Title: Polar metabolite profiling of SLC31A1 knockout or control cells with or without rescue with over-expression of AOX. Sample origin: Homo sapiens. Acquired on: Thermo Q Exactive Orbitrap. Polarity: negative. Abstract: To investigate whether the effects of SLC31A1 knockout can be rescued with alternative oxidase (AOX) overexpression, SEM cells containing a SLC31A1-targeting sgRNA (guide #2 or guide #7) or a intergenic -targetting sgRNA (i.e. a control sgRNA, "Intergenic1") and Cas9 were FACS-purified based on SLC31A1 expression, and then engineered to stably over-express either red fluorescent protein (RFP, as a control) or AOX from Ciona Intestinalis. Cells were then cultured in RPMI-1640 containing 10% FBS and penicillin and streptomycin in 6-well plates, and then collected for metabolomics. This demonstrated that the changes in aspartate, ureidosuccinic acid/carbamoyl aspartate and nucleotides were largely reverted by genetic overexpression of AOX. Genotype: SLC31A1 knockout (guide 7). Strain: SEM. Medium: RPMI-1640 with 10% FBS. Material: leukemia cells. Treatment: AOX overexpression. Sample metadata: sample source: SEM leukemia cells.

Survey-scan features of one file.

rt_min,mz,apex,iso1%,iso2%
9.39,108.042,1.2e5,-,-
9.39,294.084,1.0e5,-,-
9.39,537.109,9.9e4,-,-
9.39,447.090,9.5e4,-,-
9.39,344.979,8.6e4,-,-
9.42,152.060,8.2e5,-,-
9.42,148.050,4.9e5,-,-
9.42,129.039,4.6e5,-,-
9.42,175.001,3.7e5,-,-
9.42,168.028,2.9e5,-,-
9.42,390.081,2.8e5,-,-
9.42,279.061,2.1e5,9,-
9.42,160.025,2.0e5,-,-
9.42,115.040,1.9e5,-,-
9.42,360.026,1.7e5,-,-
9.42,112.004,1.6e5,-,-
9.42,229.959,1.5e5,-,-
9.42,281.052,1.2e5,-,-
9.42,114.056,1.2e5,-,-
9.42,303.054,1.1e5,-,-
9.42,291.072,1.0e5,-,-
9.42,237.061,1.0e5,-,-
9.42,241.036,9.1e4,-,-
9.42,100.012,9.0e4,-,-
9.42,261.026,8.3e4,-,-
9.42,84.992,8.2e4,-,-
9.42,275.091,8.0e4,-,-
9.42,422.095,7.8e4,-,-
9.42,620.104,7.5e4,-,-
9.44,426.956,8.3e5,-,-
9.44,130.051,4.1e5,-,-
9.44,175.042,3.8e5,-,-
9.44,229.036,3.4e5,-,-
9.44,127.999,3.3e5,-,-
9.44,327.048,2.8e5,-,-
9.44,153.019,2.6e5,-,-
9.44,199.025,2.2e5,-,-
9.44,143.072,1.9e5,-,-
9.44,535.027,1.7e5,-,-
9.44,93.035,1.7e5,-,-
9.44,140.983,1.7e5,-,-
9.44,451.073,1.4e5,-,-
9.44,255.063,1.3e5,-,-
9.44,591.103,1.0e5,-,-
9.44,231.015,8.2e4,-,-
9.44,256.047,8.2e4,-,-
9.44,539.127,7.9e4,-,-
9.46,261.073,3.4e5,-,-
9.46,350.074,9.2e4,-,-
9.46,214.049,1.4e6,-,-
9.46,174.965,1.1e6,-,-
9.46,218.031,6.3e5,-,-
9.46,437.084,4.6e5,-,-
9.46,201.041,4.0e5,-,-
9.46,203.020,3.1e5,-,-
9.46,535.127,2.4e5,19,-
9.46,153.031,2.2e5,-,-
9.46,329.113,2.0e5,-,-
9.46,157.087,1.5e5,-,-
9.46,159.030,1.4e5,-,-
9.46,387.068,1.4e5,-,-
9.46,394.065,1.3e5,-,-
9.46,505.144,1.0e5,-,-
9.46,428.952,8.6e4,-,-
9.46,362.043,7.6e4,-,-
9.48,278.999,2.2e5,-,-
9.48,401.017,1.8e5,-,-
9.48,427.959,1.2e5,-,-
9.49,534.123,1.1e6,-,-
9.49,135.057,5.3e5,-,-
9.49,139.023,3.1e5,-,-
9.49,893.227,2.1e5,-,-
9.49,171.139,2.1e5,-,-
9.49,114.020,1.6e5,-,-
9.49,88.040,1.6e5,-,-
9.49,200.998,1.6e5,-,-
9.49,233.031,1.6e5,-,-
9.49,136.994,1.2e5,-,-
9.49,255.015,9.8e4,-,-
9.49,223.046,8.8e4,-,-
9.49,258.062,7.8e4,-,-
9.51,358.092,3.0e5,6,-
9.51,168.043,1.2e6,-,-
9.51,78.959,7.0e5,-,-
9.51,205.036,4.5e5,-,-
9.51,218.036,3.0e5,-,-
9.51,225.065,2.9e5,-,-
9.51,154.028,2.5e5,-,-
9.51,283.067,2.0e5,-,-
9.51,136.040,2.0e5,-,-
9.51,283.265,1.8e5,-,-
9.51,118.051,1.7e5,-,-
9.51,286.920,1.6e5,-,-
9.51,227.961,1.5e5,-,-
9.51,909.220,1.4e5,-,-
9.51,151.051,1.3e5,-,-
9.51,183.971,1.2e5,-,-
9.51,150.002,9.7e4,-,-
9.51,230.987,9.1e4,-,-
9.54,550.118,1.0e6,17,-
9.54,174.962,4.8e5,-,-
9.54,319.079,4.6e5,-,-
9.54,122.985,4.6e5,-,-
9.54,152.012,3.2e5,-,-
9.54,242.080,2.4e5,-,-
9.54,245.063,2.1e5,-,-
9.54,167.035,1.7e5,-,-
9.54,170.010,1.2e5,-,-
9.54,129.031,1.1e5,-,-
9.54,372.004,9.2e4,-,-
9.54,185.987,9.0e4,-,-
9.54,220.033,8.8e4,-,-
9.54,465.093,7.5e4,-,-
9.56,95.962,2.1e5,-,-
9.56,228.065,1.7e5,-,-
9.56,568.131,1.7e5,-,-
9.56,280.036,1.5e5,-,-
9.56,121.041,1.3e5,-,-
9.56,243.051,9.7e4,-,-
9.56,246.062,9.5e4,-,-
9.56,286.051,9.4e4,-,-
9.59,319.031,1.3e6,15,-
9.59,307.065,8.1e5,12,-
9.59,374.087,7.4e5,15,-
9.59,137.041,7.1e5,-,-
9.59,132.030,6.9e5,-,-
9.59,686.126,5.3e5,40,15
9.59,306.056,4.9e5,-,-
9.59,72.993,3.9e5,-,-
9.59,393.068,3.5e5,15,-
9.59,477.070,3.4e5,9,-
9.59,122.025,3.0e5,-,-
9.59,118.999,1.9e5,-,-
9.59,96.009,1.9e5,-,-
9.59,862.160,1.6e5,-,-
9.59,155.035,1.4e5,-,-
9.59,405.029,1.3e5,-,-
9.59,525.037,1.3e5,-,-
9.59,135.945,1.2e5,-,-
9.59,152.035,1.1e5,-,-
9.59,143.035,1.0e5,-,-
9.59,345.047,9.8e4,-,-
9.59,297.083,9.3e4,-,-
9.59,476.072,9.3e4,-,-
9.59,465.068,9.1e4,-,-
9.59,259.058,8.9e4,-,-
9.59,268.076,8.2e4,-,-
9.59,689.129,7.6e4,-,-
9.61,305.065,8.5e5,-,-
9.61,251.024,3.2e5,-,-
9.61,76.012,2.7e5,-,-
9.61,433.080,2.7e5,-,-
9.61,331.049,2.4e5,-,-
9.61,171.030,2.0e5,-,-
9.61,153.990,2.0e5,-,-
9.61,213.002,1.2e5,-,-
9.61,159.066,1.1e5,-,-
9.61,153.947,1.1e5,-,-
9.61,114.056,9.8e4,-,-
9.61,140.035,8.4e4,-,-
9.63,433.083,1.8e5,-,-
9.63,503.133,8.2e4,-,-
9.64,267.072,6.5e5,-,-
9.64,431.077,2.4e5,-,-
9.64,247.094,2.4e5,-,-
9.64,189.041,1.9e5,-,-
9.64,112.999,1.2e5,-,-
9.64,86.025,1.1e5,-,-
9.64,300.050,1.1e5,-,-
9.64,439.111,1.0e5,-,-
9.64,197.913,8.6e4,-,-
9.64,197.057,8.5e4,-,-
9.64,390.104,8.3e4,-,-
9.64,494.084,8.3e4,-,-
9.66,292.087,8.8e4,-,-
9.66,71.014,6.3e5,-,-
9.66,249.062,6.0e5,-,-
9.66,475.067,2.1e5,-,-
9.66,198.986,1.9e5,-,-
9.66,354.075,1.0e5,-,-
9.66,88.040,9.7e4,-,-
9.66,567.119,9.3e4,-,-
9.66,467.084,8.8e4,-,-
9.66,154.995,7.5e4,-,-
9.68,675.074,2.0e5,-,-
9.68,487.095,2.0e5,-,-
9.68,405.086,1.3e5,-,-
9.69,291.084,1.1e6,-,-
9.69,347.040,4.9e5,-,-
9.69,172.010,2.8e5,-,-
9.69,566.115,2.5e5,-,-
9.69,353.073,1.9e5,-,-
9.69,529.085,1.5e5,-,-
9.69,469.085,1.5e5,-,-
9.69,301.069,1.2e5,-,-
9.69,383.065,8.6e4,-,-
9.69,257.031,8.5e4,-,-
9.69,362.042,8.4e4,-,-
9.69,501.121,7.9e4,-,-
9.71,495.080,2.7e5,-,-
9.71,337.078,2.0e5,-,-
9.71,523.074,1.2e5,-,-
9.71,432.082,9.7e4,-,-
9.71,123.999,1.5e6,-,-
9.71,193.036,1.3e6,-,-
9.71,221.031,4.2e5,-,-
9.71,359.063,4.2e5,21,-
9.71,274.057,3.9e5,-,-
9.71,257.982,3.0e5,-,-
9.71,343.020,2.7e5,-,-
9.71,353.054,1.9e5,-,-
9.71,197.996,1.8e5,-,-
9.71,364.038,1.8e5,-,-
9.71,511.075,1.7e5,-,-
9.71,154.003,1.7e5,-,-
9.71,546.100,1.2e5,-,-
9.71,156.001,1.2e5,-,-
9.71,84.009,1.1e5,-,-
9.71,164.989,1.0e5,-,-
9.71,371.047,9.7e4,-,-
9.71,394.052,9.2e4,-,-
9.71,335.073,8.4e4,-,-
9.71,676.077,7.5e4,-,-
9.71,365.073,7.5e4,-,-
9.74,275.041,1.5e6,-,-
9.74,219.051,6.4e5,-,-
9.74,189.052,3.3e5,-,-
9.74,395.084,3.2e5,21,-
9.74,191.029,2.3e5,-,-
9.74,147.036,1.9e5,-,-
9.74,123.009,1.5e5,-,-
9.74,229.012,1.5e5,-,-
9.74,248.078,1.4e5,-,-
9.74,446.075,7.8e4,-,-
9.76,363.034,1.4e6,-,-
9.76,602.136,1.1e5,-,-
9.76,413.058,8.4e4,-,-
9.76,427.109,7.8e4,-,-
9.76,381.046,1.0e6,-,-
9.76,177.004,2.7e5,-,-
9.76,121.041,1.2e5,-,-
9.76,329.052,1.1e5,-,-
9.76,585.130,9.5e4,-,-
9.76,439.053,8.5e4,-,-
9.76,241.218,8.4e4,-,-
9.76,150.002,8.1e4,-,-
9.78,350.037,9.4e4,-,-
9.79,83.014,1.3e6,-,-
9.79,228.052,4.3e5,-,-
9.79,133.014,3.3e5,-,-
9.79,207.051,1.9e5,-,-
9.79,276.045,1.8e5,-,-
9.79,336.105,1.6e5,-,-
9.79,154.003,1.5e5,-,-
9.79,382.049,1.5e5,-,-
9.79,598.038,1.4e5,-,-
9.79,190.950,1.3e5,-,-
9.79,152.035,9.6e4,-,-
9.79,408.116,7.7e4,-,-
9.81,346.057,1.1e6,-,-
9.81,210.034,9.2e5,-,-
9.81,134.047,5.3e5,-,-
9.81,110.025,2.8e5,-,-
9.81,166.044,2.7e5,-,-
9.81,290.100,1.7e5,-,-
9.81,142.015,1.5e5,-,-
9.81,146.025,1.3e5,-,-
9.81,158.925,1.2e5,-,-
9.81,128.007,1.1e5,-,-
9.81,129.059,9.9e4,-,-
9.81,930.089,8.4e4,-,-
9.84,408.048,1.4e6,-,-
9.84,853.059,5.5e5,24,-
9.84,193.024,5.3e5,-,-
9.84,78.959,5.3e5,-,-
9.84,390.037,4.7e5,-,-
9.84,73.029,3.8e5,-,-
9.84,88.012,3.5e5,-,-
9.84,425.004,3.5e5,-,-
9.84,290.968,3.1e5,-,-
9.84,365.055,3.1e5,-,-
9.84,311.063,3.0e5,-,-
9.84,211.035,2.9e5,-,-
9.84,584.125,2.7e5,-,-
9.84,175.033,2.3e5,-,-
9.84,331.031,1.6e5,-,-
9.84,448.005,1.5e5,-,-
9.84,454.093,1.4e5,-,-
9.84,466.003,1.3e5,-,-
9.84,640.034,1.1e5,18,-
9.84,90.028,1.0e5,-,-
9.84,154.088,8.3e4,-,-
9.84,364.058,8.0e4,-,-
9.84,513.091,7.6e4,-,-
9.85,347.061,1.8e5,-,-
9.86,245.972,9.5e5,6,-
9.86,130.999,4.3e5,-,-
9.86,318.095,3.7e5,-,-
9.86,443.014,3.6e5,13,-
9.86,100.012,2.2e5,-,-
9.86,421.074,2.1e5,-,-
9.86,423.040,2.1e5,-,-
9.86,411.049,2.0e5,-,-
9.86,481.039,2.0e5,9,-
9.86,441.050,1.8e5,-,-
9.86,197.995,1.6e5,-,-
9.86,102.028,1.4e5,-,-
9.86,447.992,1.4e5,40,-
9.86,118.023,1.2e5,-,-
9.86,801.121,1.1e5,-,-
9.86,185.009,1.1e5,-,-
9.86,381.543,1.0e5,-,-
9.86,94.030,9.5e4,-,-
9.86,423.116,9.5e4,-,-
9.86,345.083,9.1e4,-,-
9.86,269.030,9.1e4,-,-
9.86,103.040,8.9e4,-,-
9.86,461.026,8.6e4,-,-
9.86,362.994,8.0e4,-,-
9.88,323.029,4.3e5,-,-
9.88,177.041,3.3e5,-,-
9.88,131.024,2.4e5,-,-
9.88,208.047,1.4e5,-,-
9.88,241.036,1.1e5,-,-
9.88,530.100,1.0e5,-,-
9.88,279.073,8.3e4,-,-
9.88,455.071,8.2e4,-,-
9.88,481.541,7.8e4,-,-
9.88,290.052,7.8e4,-,-
9.88,231.015,7.5e4,-,-
9.91,302.534,5.2e5,11,-
9.91,294.050,1.9e5,-,-
9.91,608.080,1.8e5,-,-
9.91,197.977,1.7e5,-,-
9.91,129.015,1.3e5,-,-
9.91,512.090,1.3e5,-,-
9.91,397.044,1.2e5,-,-
9.91,140.983,1.1e5,-,-
9.91,129.092,9.1e4,-,-
9.91,185.112,8.4e4,-,-
9.91,154.981,7.7e4,-,-
9.93,607.079,5.2e5,-,-
9.93,152.981,3.1e5,-,-
9.93,361.019,2.8e5,6,-
9.93,230.067,2.1e5,-,-
9.93,313.045,1.7e5,-,-
9.93,334.047,1.4e5,-,-
9.93,249.026,1.4e5,-,-
9.93,321.066,1.4e5,-,-
9.93,147.077,1.2e5,-,-
9.93,277.145,1.2e5,-,-
9.93,493.064,1.1e5,-,-
9.93,174.013,1.1e5,-,-
9.93,559.098,1.1e5,18,-
9.93,258.039,1.0e5,-,-
9.93,139.004,9.3e4,-,-
9.93,142.051,7.8e4,-,-
9.96,257.982,4.7e5,-,-
9.96,175.017,2.9e5,-,-
9.96,175.033,2.7e5,-,-
9.96,380.053,2.0e5,-,-
9.96,168.991,1.6e5,-,-
9.96,454.572,1.4e5,-,-
9.96,232.055,1.4e5,-,-
9.96,541.085,1.3e5,-,-
9.96,259.985,1.1e5,-,-
9.96,147.019,9.1e4,-,-
9.96,213.002,9.0e4,-,-
9.96,318.048,8.9e4,-,-
9.96,229.012,7.5e4,-,-
9.98,320.063,9.3e5,-,-
9.98,377.014,3.8e5,20,-
9.98,449.105,1.4e5,-,-
9.98,578.961,9.3e4,-,-
9.98,418.056,8.3e4,-,-
9.98,656.028,7.8e4,25,-
9.98,154.994,7.5e4,-,-
10.00,613.144,1.5e5,38,-
10.00,549.094,1.2e5,13,-
10.01,399.042,7.3e5,16,-
10.01,417.053,6.0e5,-,-
10.01,406.032,5.6e5,-,-
10.01,634.048,4.8e5,20,-
10.01,440.999,2.5e5,23,-
10.01,755.081,1.7e5,-,-
10.01,151.051,1.6e5,-,-
10.01,421.025,1.5e5,-,-
10.01,154.003,1.4e5,-,-
10.01,163.017,1.3e5,-,-
10.01,233.011,1.3e5,-,-
10.01,256.237,1.2e5,-,-
10.01,242.031,8.3e4,-,-
10.01,171.067,7.9e4,-,-
10.01,125.995,7.7e4,-,-
10.01,140.035,7.5e4,-,-
10.01,582.109,7.5e4,-,-
10.03,116.035,1.8e5,-,-
10.03,111.020,1.8e5,-,-
10.03,157.087,1.6e5,-,-
10.03,283.068,1.5e5,-,-
